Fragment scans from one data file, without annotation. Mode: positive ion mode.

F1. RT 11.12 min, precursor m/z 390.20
127.0700   82; 172.1204   359; 173.1841   310; 190.1736   547; 210.2415   34; 238.2920   48; 245.1262   63; 256.1399   120; 259.2464   41; 261.1006   32; 299.2265   39; 300.1880   101; 301.2136   133; 302.2328   38; 319.1957   555; 320.3765   75; 327.0928   36; 328.2050   111; 329.2258   79; 337.1483   45; 345.2384   84; 346.2379   44; 347.3152   43; 348.3136   33; 353.1471   31; 354.2325   134; 355.2853   257; 356.2783   31; 371.1686   158; 372.2665   999; 373.2523   250; 374.3193   37; 378.4608   33; 380.0071   98; 381.1569   205; 382.0313   231

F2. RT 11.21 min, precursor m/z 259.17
84.0451   95; 127.0876   46; 128.1282   31; 129.0756   403; 130.1216   48; 140.1033   234; 142.0328   58; 147.1574   56; 170.1900   54; 171.1383   100; 187.2014   34; 188.1436   32; 195.1636   51; 200.1575   35; 202.2340   43; 210.2205   37; 212.1884   32; 213.2172   249; 214.1991   276; 215.1499   111; 216.0430   33; 217.8856   32; 222.1452   368; 223.1537   214; 229.0301   33; 231.1421   36; 240.1251   894; 241.1706   999; 242.2773   330; 243.2887   60

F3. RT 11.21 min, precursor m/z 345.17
129.1596   185; 169.1313   81; 175.1921   101; 192.1723   137; 197.0956   285; 211.2674   110; 213.0335   375; 214.0639   147; 227.1508   115; 229.2011   98; 231.1259   132; 232.2554   77; 244.2064   93; 245.2331   261; 246.2411   180; 247.2209   95; 254.0311   163; 255.1706   330; 256.2469   153; 257.2041   269; 264.2695   571; 281.0948   81; 284.3273   103; 285.2988   227; 298.3213   123; 299.1902   106; 300.2102   179; 301.3098   156; 309.2603   105; 315.2263   116; 322.1338   123; 326.3347   909; 327.2291   803; 328.1474   402; 329.1975   85; 336.3884   999

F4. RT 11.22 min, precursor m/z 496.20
330.1949   99; 333.2339   175; 334.2004   119; 348.2365   135; 349.2845   87; 363.2961   83; 364.1196   120; 366.1247   94; 367.2285   193; 372.9908   79; 375.3048   112; 380.3161   109; 382.4051   161; 383.3960   104; 405.3444   98; 406.1613   173; 414.5032   89; 421.8743   130; 428.8692   109; 430.3773   105; 435.2721   145; 437.3049   325; 438.3535   129; 450.4705   140; 451.2363   160; 452.3114   151; 459.3304   160; 460.3482   89; 465.1872   140; 477.2284   999; 478.2349   497; 479.2698   305; 480.4730   97; 486.1327   854; 487.0636   550; 488.0063   120

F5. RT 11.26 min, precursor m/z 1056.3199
436.2735   212; 509.0175   264; 569.1796   227; 713.2485   373; 731.3405   301; 789.1393   288; 813.4076   540; 833.5917   220; 893.4462   420; 894.4265   519; 908.3645   404; 909.8414   364; 940.9205   236; 951.2620   207; 954.0133   475; 968.9640   295; 972.7570   260; 982.9474   355; 985.1105   320; 989.3069   284; 993.6486   197; 994.3527   271; 995.8667   284; 996.7736   289; 1010.9701   223; 1012.5704   191; 1013.5847   205; 1018.9425   227; 1024.1573   250; 1024.7728   195; 1025.5071   267; 1033.4283   450; 1037.1337   799; 1038.4701   999; 1039.5264   610; 1044.7369   393

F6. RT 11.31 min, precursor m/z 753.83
411.2143   268; 429.0264   170; 527.3218   117; 550.2621   124; 573.1367   144; 585.4768   109; 588.3199   117; 591.1851   117; 606.2305   165; 607.1520   314; 608.2714   186; 623.3270   176; 624.4277   186; 625.4000   123; 626.3369   138; 633.2599   139; 634.3850   114; 638.2820   196; 639.2040   234; 663.2511   166; 672.9285   122; 679.4737   141; 680.3790   170; 689.3991   131; 692.4401   128; 693.4396   187; 708.4136   121; 709.3961   239; 710.5184   175; 717.5569   222; 723.5366   112; 734.6061   467; 735.3695   999; 736.3293   867; 737.4816   279; 743.6271   149

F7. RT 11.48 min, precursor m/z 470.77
224.9933   66; 336.2823   109; 339.2330   93; 350.1718   147; 358.3651   93; 380.1176   83; 396.4136   67; 410.1134   99; 411.1331   85; 413.0446   92; 427.2931   170; 434.2701   140; 435.1543   136; 440.1677   97; 446.1699   80; 448.2042   117; 449.5087   158; 450.9356   105; 452.1620   675; 453.3254   471; 454.4142   81; 455.2963   313; 456.8093   93; 457.8935   95; 459.1519   112; 459.8619   855; 460.7082   415; 461.8149   919; 464.0396   999; 465.0693   118

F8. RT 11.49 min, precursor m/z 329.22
140.1525   64; 144.1745   223; 156.2042   104; 161.1804   535; 166.1444   58; 175.0634   68; 176.0561   113; 181.1497   59; 192.1775   63; 197.1837   142; 199.1720   76; 201.2450   59; 213.1375   84; 214.0536   65; 215.1302   70; 217.1378   68; 229.2438   151; 238.2496   118; 239.1633   126; 240.1526   214; 241.1638   261; 242.1932   58; 244.2538   63; 258.1905   66; 260.9870   65; 264.9135   78; 268.2264   58; 270.2200   56; 282.2161   73; 283.2697   158; 284.2984   175; 285.1838   156; 310.2057   999; 311.1672   739; 312.1976   280; 323.2458   103

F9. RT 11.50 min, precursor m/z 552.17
208.0559   761; 209.0302   835; 210.1277   755; 365.1870   251; 373.2278   229; 389.2581   202; 399.0933   140; 401.3775   132; 404.0905   182; 405.0510   149; 406.0957   121; 420.1226   196; 423.3304   136; 430.1403   209; 431.1453   366; 432.1767   289; 433.2488   121; 436.2757   222; 437.1923   132; 438.2181   209; 461.2355   174; 467.1817   181; 489.0927   138; 490.9879   362; 492.1703   406; 505.1941   159; 507.2125   255; 508.3155   123; 515.0746   204; 522.3954   139; 529.5911   134; 533.2139   999; 534.2529   995; 535.2394   317; 542.2661   377; 543.0644   225

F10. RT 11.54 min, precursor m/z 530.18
347.2283   199; 348.1449   140; 349.3014   479; 350.2883   112; 365.2502   289; 366.3069   189; 367.2274   625; 368.2098   124; 382.1503   79; 383.2188   170; 384.3105   77; 397.3782   70; 398.2988   112; 400.2800   97; 408.1663   124; 409.1474   465; 410.1107   217; 412.3607   80; 416.1562   88; 417.1763   78; 439.2326   130; 467.2934   104; 468.3687   194; 469.2012   865; 470.1839   245; 471.3276   89; 484.4237   71; 485.2990   100; 493.2670   68; 494.4370   71; 511.2433   999; 512.2486   489; 513.2745   147; 519.7994   107; 520.5392   220; 521.5766   122

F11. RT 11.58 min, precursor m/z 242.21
112.0519   44; 152.0146   32; 153.0271   42; 195.1181   65; 196.0764   57; 197.1969   83; 198.2164   36; 223.0655   157; 224.1405   154; 225.2145   999; 226.1504   189

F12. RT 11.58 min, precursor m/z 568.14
225.1881   195; 226.0756   396; 381.1683   157; 389.1639   126; 395.9033   142; 397.3734   158; 399.2424   132; 402.2792   179; 407.2015   527; 420.0900   219; 421.1124   293; 436.1109   340; 437.1933   132; 438.2194   324; 439.2793   218; 447.2841   185; 448.1948   309; 449.0045   221; 453.4512   208; 478.2152   131; 495.1583   174; 505.3571   194; 506.9639   297; 508.2949   201; 508.9986   183; 509.6194   187; 510.3721   164; 523.2621   308; 524.2750   146; 525.2704   233; 531.3604   157; 549.1968   999; 550.2148   950; 551.1860   517; 555.4902   126; 558.1617   362

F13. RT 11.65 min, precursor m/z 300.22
129.1164   64; 132.1638   573; 166.1277   61; 169.0871   71; 171.1043   138; 185.1584   63; 186.1546   72; 187.2074   128; 209.1787   138; 210.2049   185; 211.1219   752; 212.1800   137; 213.1125   109; 225.2752   243; 226.2867   96; 227.1536   118; 228.1554   193; 232.0752   64; 238.1288   63; 239.1044   71; 240.2202   82; 242.0780   124; 243.2836   87; 251.2519   63; 253.1658   139; 254.1786   161; 255.1968   209; 261.8868   62; 263.9984   91; 271.1545   836; 272.2114   205; 273.3286   134; 278.0287   60; 281.1416   453; 282.1480   703; 283.1578   999

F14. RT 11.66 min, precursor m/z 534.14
174.0335   45; 191.0517   693; 192.0746   999; 353.3040   33; 354.1369   34; 362.2451   462; 363.3770   42; 365.1132   273; 368.1497   31; 387.1342   78; 388.1560   34; 413.1829   41; 414.1977   100; 443.0240   52; 444.0087   63; 472.8584   61; 474.1223   69; 487.0538   34; 488.0296   34; 490.3132   39; 515.2460   169; 516.2339   156; 517.1628   70; 524.0693   65; 525.1542   59

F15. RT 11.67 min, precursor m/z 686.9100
434.4221   224; 442.3122   111; 514.4773   136; 518.2571   117; 524.2478   110; 526.3328   110; 539.4550   125; 554.1783   186; 554.9527   146; 556.3093   187; 557.4042   236; 558.2468   135; 565.5762   125; 566.2418   134; 568.3756   115; 570.4395   170; 572.3613   127; 592.4235   129; 596.0369   115; 597.0480   176; 611.8612   153; 613.1967   191; 626.4208   112; 627.3654   141; 628.4344   182; 629.2578   151; 641.2816   209; 642.1091   315; 643.0173   147; 650.4722   177; 655.3321   115; 667.3580   659; 668.2875   999; 669.1799   507; 670.2362   265; 676.4685   225

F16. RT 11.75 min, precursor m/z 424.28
207.1212   71; 233.1177   38; 237.1211   42; 245.0898   50; 260.9638   55; 262.1075   53; 267.1788   51; 277.1390   56; 292.0692   39; 293.1152   41; 308.1969   38; 333.1498   82; 334.1318   138; 335.1673   72; 339.2122   67; 340.1008   42; 351.4187   40; 356.0666   63; 363.1854   60; 364.2919   99; 365.2209   999; 366.4026   275; 367.3419   40; 377.1305   55; 378.2237   67; 379.0945   88; 380.1096   92; 387.1741   127; 388.2577   62; 393.3871   39; 405.2412   401; 406.2174   363; 407.2047   115; 414.2058   123; 415.0185   281; 415.9215   101

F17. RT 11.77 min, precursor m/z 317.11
143.1018   65; 148.1811   74; 169.1638   94; 180.1715   695; 181.1217   89; 185.0635   111; 186.2037   86; 191.0027   73; 196.1582   284; 199.1227   87; 201.2381   115; 202.2585   114; 203.1814   101; 226.1299   166; 227.1980   171; 228.0959   154; 229.0990   682; 236.1524   121; 245.2172   85; 249.1280   70; 254.2279   73; 259.0461   68; 271.1748   125; 272.1868   999; 273.2395   259; 274.2131   93; 280.3033   87; 281.1934   139; 282.0193   91; 286.3309   63; 298.2431   894; 299.1922   832; 300.1949   199; 307.1416   237; 307.9598   559; 308.8273   132

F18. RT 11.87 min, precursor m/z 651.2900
488.0726   149; 489.2165   117; 503.1912   139; 504.1393   145; 505.0324   95; 507.8378   101; 519.2430   145; 520.5476   116; 521.3281   158; 522.3361   110; 523.4694   91; 534.0539   102; 535.2443   119; 536.3232   128; 537.2554   94; 560.3695   157; 561.0984   130; 562.1881   89; 567.2505   155; 576.1062   184; 577.3691   221; 578.2836   116; 590.1909   209; 591.0452   178; 591.9952   188; 593.0317   97; 606.1124   307; 607.1526   300; 608.1837   179; 614.1845   108; 620.2700   180; 632.2123   999; 633.2329   779; 634.2681   428; 635.3258   114; 642.0498   201

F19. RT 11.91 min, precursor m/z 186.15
105.0318   66; 115.1190   31; 149.1456   34; 150.1276   40; 151.1391   49; 157.1079   64; 167.0764   483; 168.0713   999; 169.1624   719

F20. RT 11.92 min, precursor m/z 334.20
129.0424   96; 171.1279   47; 181.1149   41; 186.1075   39; 199.1646   43; 201.1694   77; 202.0628   145; 204.1607   55; 207.1267   89; 213.1647   78; 214.1205   196; 229.0187   92; 243.1373   304; 244.1394   129; 245.0786   513; 261.1046   62; 262.9825   48; 265.1677   49; 272.3316   62; 273.1023   187; 273.9619   41; 275.0438   88; 287.1961   82; 288.2796   103; 289.1589   139; 290.1344   71; 297.1404   112; 298.2228   91; 303.0611   58; 303.9830   61; 315.1477   999; 316.1412   420; 317.1938   191; 324.2086   266; 324.9439   211; 327.1733   80

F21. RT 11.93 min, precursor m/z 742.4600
399.0750   516; 400.1056   630; 527.3457   209; 555.2518   126; 572.7169   127; 574.0915   240; 579.3022   150; 580.3043   164; 593.3737   142; 595.0391   333; 596.2437   335; 609.2742   224; 610.2104   140; 611.2388   138; 614.0446   173; 621.1117   267; 622.2873   166; 627.4447   162; 628.3874   148; 644.3230   143; 680.2034   166; 681.3135   384; 682.2382   148; 684.6188   129; 695.9136   144; 697.1293   296; 698.1749   336; 699.1978   214; 706.3567   158; 707.2450   167; 711.3284   217; 720.6526   129; 723.3662   643; 724.4263   999; 725.3008   652; 726.5181   161

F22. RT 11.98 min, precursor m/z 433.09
207.0652   602; 226.1203   120; 230.1778   64; 242.1839   181; 246.1142   128; 248.0857   80; 263.0458   62; 267.0635   119; 270.1359   81; 285.2372   90; 286.1871   91; 301.1998   93; 303.1275   73; 304.2075   96; 313.0441   193; 317.3354   62; 327.2383   123; 342.2219   120; 343.1460   136; 344.1669   69; 353.0965   61; 365.1832   999; 372.2178   103; 373.1587   179; 375.3922   66; 386.2219   112; 387.0979   742; 388.1819   120; 389.2032   70; 396.2295   124; 397.2258   97; 414.2297   677; 415.1844   745; 416.1944   212; 423.1516   338; 423.9939   273

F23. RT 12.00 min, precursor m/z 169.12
120.0799   87; 121.1374   34; 122.1387   87; 133.0770   142; 151.0781   999; 152.1870   141

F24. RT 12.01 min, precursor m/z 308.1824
140.1614   98; 173.0817   108; 174.1583   75; 175.1311   420; 180.0134   95; 185.1660   103; 192.1771   91; 193.1605   114; 195.0919   130; 207.2547   157; 208.2404   135; 217.1308   522; 219.1746   510; 223.0682   79; 233.1995   103; 234.1640   161; 235.0559   105; 236.2493   95; 239.1961   93; 245.1355   87; 247.1622   214; 248.1901   107; 250.2151   97; 260.2593   81; 261.2339   167; 262.2329   177; 263.2617   353; 264.1885   199; 265.3318   123; 272.3212   435; 289.1183   518; 290.2013   999; 291.1398   406; 294.9334   81; 301.0517   188; 301.9144   132

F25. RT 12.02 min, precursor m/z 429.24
214.1931   217; 228.0694   389; 230.2208   133; 249.0732   160; 257.0844   171; 267.1332   163; 268.2077   133; 297.1127   119; 300.2147   115; 310.3416   133; 314.3506   120; 315.3282   153; 322.0379   173; 329.0977   159; 338.1824   329; 339.1180   434; 340.0769   210; 341.1021   325; 345.4255   261; 354.1241   164; 355.0898   201; 360.2286   119; 362.1314   294; 362.9843   130; 367.8802   371; 369.0336   136; 372.1146   146; 383.3204   251; 384.2916   143; 386.1869   136; 410.1684   999; 411.1979   901; 412.2211   425; 419.1107   405; 419.9488   416; 420.7764   371

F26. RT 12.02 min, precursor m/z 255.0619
127.0956   37; 165.0804   30; 194.2494   658; 195.1873   999; 196.1908   109; 209.2093   37; 211.0630   34; 212.1922   47; 220.2367   59; 236.1374   76; 237.1772   440; 238.2520   80; 249.2740   34

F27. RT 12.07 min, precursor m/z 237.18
110.0989   71; 118.1342   70; 119.0831   131; 133.1457   50; 145.1009   93; 146.0886   78; 147.1707   40; 149.1952   59; 159.1550   88; 161.1766   210; 162.1505   244; 164.2153   63; 166.0941   150; 167.2013   74; 176.1483   42; 177.1084   71; 179.1083   35; 182.0481   74; 191.1983   447; 193.2336   176; 194.1120   43; 195.2217   33; 199.2446   69; 199.9997   85; 201.1855   999; 202.1154   41; 206.2135   129; 209.1243   154; 218.1491   276; 219.1897   657; 220.1395   193; 221.7430   36

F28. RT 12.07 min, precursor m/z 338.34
129.1157   84; 148.1794   102; 159.1341   143; 175.1804   250; 191.1301   257; 192.1794   118; 209.2177   84; 225.9565   160; 239.1993   85; 247.0928   181; 248.1109   110; 249.1158   215; 250.2045   106; 257.2863   410; 260.1431   85; 272.1478   132; 277.0330   115; 278.1771   112; 280.0301   156; 281.0604   172; 291.1217   156; 292.1593   213; 293.2648   205; 294.1084   137; 295.1652   84; 301.3408   86; 302.2943   163; 303.3555   515; 315.3813   97; 316.3196   81; 319.2043   896; 320.2424   934; 321.2608   999; 326.0179   91; 327.0036   83; 330.2945   170

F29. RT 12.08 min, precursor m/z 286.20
154.1424   74; 156.1681   46; 166.0580   110; 195.1886   77; 196.2375   57; 197.2509   64; 208.1655   152; 209.1454   70; 212.2493   177; 213.2188   55; 223.2048   71; 224.2649   101; 225.1927   76; 226.1095   205; 227.1679   264; 239.1360   97; 240.2159   194; 241.2751   139; 242.2492   100; 244.1854   61; 248.7711   50; 249.9518   81; 251.1280   138; 252.1956   124; 255.1004   67; 257.1364   448; 258.2134   103; 260.1980   47; 262.7552   92; 265.0793   53; 267.1608   798; 268.2008   999; 269.1752   560; 270.0340   46; 271.0495   69; 279.7765   252

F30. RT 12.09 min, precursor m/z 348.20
136.0805   666; 147.1007   94; 185.1296   856; 186.1040   79; 200.1107   75; 201.1556   106; 203.2205   91; 214.1303   100; 215.2375   93; 227.1301   150; 229.1053   126; 235.0887   88; 257.2567   190; 258.1028   142; 259.0766   270; 275.2628   132; 287.2503   173; 288.1583   111; 289.1003   91; 290.2026   187; 298.2252   91; 301.2490   165; 302.2562   82; 303.2177   207; 304.2318   103; 305.3655   82; 311.2864   191; 316.9090   76; 317.9388   168; 319.2402   99; 329.1644   974; 330.1962   999; 331.2086   244; 336.0276   74; 338.1854   240; 339.0347   519

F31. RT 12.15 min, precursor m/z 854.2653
347.4288   100; 510.1249   108; 511.1361   339; 512.1616   351; 527.2904   205; 528.2468   163; 529.3163   383; 586.2228   111; 631.4318   135; 669.6791   109; 671.2655   137; 672.2462   154; 673.2896   435; 674.3469   106; 689.3254   269; 690.3120   285; 691.2930   999; 692.3188   279; 707.3188   100; 708.2568   160; 716.2927   112; 733.2418   124; 734.1544   140; 739.3185   103; 765.2672   132; 791.5889   127; 792.7255   270; 793.3679   883; 794.2996   304; 795.1654   108; 809.4271   111; 810.3411   120; 835.3737   568; 836.5037   478; 837.4961   312; 838.6957   161

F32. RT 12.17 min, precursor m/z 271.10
136.1817   34; 152.1549   84; 170.1958   36; 173.1050   30; 180.0434   46; 181.2262   38; 182.2367   76; 194.2064   48; 195.1927   40; 210.2511   146; 211.2067   818; 212.2425   131; 224.2366   62; 225.1727   82; 226.1081   63; 227.1170   143; 228.2784   98; 234.2368   31; 236.2822   52; 237.1333   68; 240.3018   31; 252.1589   203; 253.2165   999; 254.2506   257

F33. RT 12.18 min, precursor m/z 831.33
417.2979   249; 489.0623   217; 498.4540   153; 507.4536   222; 550.2870   177; 605.9667   190; 660.2515   196; 667.9699   151; 669.2521   503; 670.1600   354; 683.3560   309; 684.2255   234; 685.1927   282; 689.2559   151; 701.3268   146; 702.9437   164; 711.2003   247; 715.3969   164; 716.2723   159; 717.4658   217; 725.1091   215; 730.2772   187; 751.0193   204; 757.0107   250; 766.3392   174; 768.2782   183; 770.8635   436; 772.0278   260; 784.2833   162; 786.3868   173; 787.5010   239; 801.5088   181; 812.3284   871; 813.3422   999; 814.2948   684; 815.3097   466

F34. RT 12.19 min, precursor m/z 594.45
330.1147   106; 351.2688   102; 422.3072   100; 431.2874   205; 432.2332   111; 447.1355   118; 463.3813   94; 465.3419   141; 473.1894   105; 474.1048   129; 478.4434   139; 480.3750   158; 485.4730   95; 492.3005   102; 494.2847   91; 503.1374   93; 504.2227   89; 505.1550   113; 519.9335   143; 520.9865   103; 533.1033   167; 534.1967   225; 535.2294   93; 549.3406   236; 550.1722   168; 551.1538   122; 557.2954   139; 558.3220   90; 563.3917   136; 575.2646   999; 576.2421   603; 577.2809   300; 581.9087   253; 582.6202   93; 584.2891   263; 585.0880   175

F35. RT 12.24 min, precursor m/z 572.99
230.0347   751; 346.0972   130; 386.0436   94; 403.9615   115; 425.2555   91; 426.3123   174; 443.3264   94; 444.3231   144; 451.9818   412; 453.2260   122; 457.3633   133; 458.1737   103; 459.2056   153; 460.2399   91; 461.1724   408; 481.8129   98; 483.3823   122; 491.7994   98; 498.2506   88; 501.2596   90; 507.8281   97; 510.3019   91; 511.9727   728; 513.2166   161; 514.6958   116; 528.8859   235; 534.1350   105; 536.6428   125; 537.5642   102; 543.9507   111; 550.6993   94; 554.3049   999; 555.2523   817; 556.3166   247; 562.8059   148; 563.5966   526

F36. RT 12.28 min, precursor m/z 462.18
371.1679   31; 372.1734   48; 373.3017   39; 401.2498   37; 402.3048   55; 403.3853   55; 424.2825   34; 425.3577   35; 427.7781   40; 431.8733   57; 437.1308   36; 438.2595   32; 439.0382   49; 441.2269   78; 442.1428   68; 443.2997   223; 444.2809   79; 445.2380   130; 445.9944   140; 447.2304   44; 447.8447   100; 449.1535   157; 449.8373   407; 452.2852   999; 453.9322   819; 456.4199   423

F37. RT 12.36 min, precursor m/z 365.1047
185.1842   64; 203.1571   999; 204.1760   71; 275.1013   51; 276.1467   34; 305.1451   943; 306.1628   116; 347.2527   702; 348.2350   111; 356.1996   56

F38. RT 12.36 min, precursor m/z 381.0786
140.1794   75; 156.1155   153; 210.1949   87; 219.1750   173; 230.2656   96; 249.2293   106; 250.2878   112; 253.2325   85; 262.7242   115; 276.2255   76; 281.2140   93; 290.2981   222; 291.2708   256; 293.1754   169; 294.9650   106; 296.0582   104; 297.3015   100; 300.2776   93; 321.3055   160; 335.2964   328; 336.3746   250; 342.9296   169; 344.2841   280; 345.2869   182; 350.6756   109; 354.9063   75; 362.3810   520; 363.2690   801; 364.3388   449; 365.2834   125; 366.4048   150; 368.6891   75; 369.3334   91; 371.1538   999; 372.0604   809; 372.9086   399

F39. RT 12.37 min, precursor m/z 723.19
381.1826   999; 542.8320   96; 551.9965   86; 558.1929   60; 561.2431   69; 562.2028   55; 575.2909   86; 576.3666   157; 577.3010   77; 590.0391   74; 591.1899   99; 594.3707   111; 595.2686   101; 596.4717   66; 603.0874   132; 607.3796   64; 608.4009   68; 609.1714   57; 633.2764   67; 634.3690   53; 639.8737   50; 649.1579   53; 649.8087   53; 661.8430   139; 664.0557   55; 665.2413   53; 678.3145   88; 679.3351   125; 680.3039   51; 687.2783   59; 688.3130   92; 692.3385   60; 704.3268   277; 705.2629   395; 706.2638   351; 707.3173   76

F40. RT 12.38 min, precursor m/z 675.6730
407.0585   239; 466.3723   170; 467.0956   266; 482.7903   92; 494.2351   96; 509.3364   137; 510.3086   132; 512.2421   122; 526.5446   96; 527.4103   441; 528.2277   645; 529.2266   263; 540.1478   92; 541.3265   92; 542.3510   158; 543.2278   200; 545.2351   169; 546.4209   148; 555.2097   116; 556.1387   144; 559.2936   201; 560.4590   168; 561.3269   183; 584.9868   98; 612.4516   167; 614.2496   212; 630.4308   211; 631.3489   241; 632.3380   147; 638.3784   156; 639.5126   236; 640.4745   106; 656.3759   787; 657.3776   999; 658.3513   387; 665.7295   96

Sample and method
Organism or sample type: Bacillus
Instrument: LTQ FT
Sample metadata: method: nanoDESI LTQ FT; material: bacterial colony
Dataset: MS/MS networking guided analysis of molecule and gene cluster families - Figure 1
Accession: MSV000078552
